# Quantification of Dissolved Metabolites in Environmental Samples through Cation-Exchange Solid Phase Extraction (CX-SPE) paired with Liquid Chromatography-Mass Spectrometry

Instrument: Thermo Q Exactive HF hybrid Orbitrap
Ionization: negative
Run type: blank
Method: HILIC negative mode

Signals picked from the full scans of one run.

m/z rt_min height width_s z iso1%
80.011 13.47 2.7e5 535 - -
137.035 13.47 2.5e5 4 - -
96.008 13.47 2.4e5 4 - -
97.040 13.47 2.3e5 39 - -
111.019 13.47 2.3e5 4 - -
125.035 13.47 2.0e5 11 - -
128.035 13.47 1.8e5 4 - -
155.046 13.47 1.7e5 4 - -
152.046 13.47 1.7e5 4 - -
179.057 13.47 1.4e5 4 - -
127.051 13.47 1.4e5 5 - -
199.007 13.47 1.4e5 4 - -
141.030 13.47 1.3e5 5 - -
144.030 13.47 1.3e5 5 - -
153.030 13.47 1.3e5 4 - -
140.046 13.47 1.2e5 5 - -
87.019 13.47 1.2e5 4 - -
139.051 13.47 1.2e5 6 - -
138.030 13.47 1.1e5 10 - -
105.935 13.47 1.1e5 7 - -
135.067 13.47 1.1e5 6 - -
112.039 13.47 1.1e5 5 - -
126.030 13.47 1.0e5 4 - -
151.062 13.47 1.0e5 4 - -
154.062 13.47 9.8e4 4 - -
101.035 13.47 9.3e4 4 - -
151.051 13.47 8.9e4 9 - -
100.003 13.47 8.8e4 9 - -
193.073 13.47 8.3e4 5 - -
134.864 13.47 8.3e4 7 - -
178.062 13.47 8.2e4 22 - -
88.003 13.47 7.9e4 16 - -
94.004 13.47 7.9e4 21 - -
176.046 13.47 7.6e4 4 - -
182.057 13.47 7.5e4 5 - -
112.998 13.47 7.4e4 23 - -
205.073 13.47 7.1e4 49 - -
94.040 13.47 7.1e4 6 - -
92.927 13.47 6.6e4 12 - -
194.057 13.47 6.2e4 6 - -
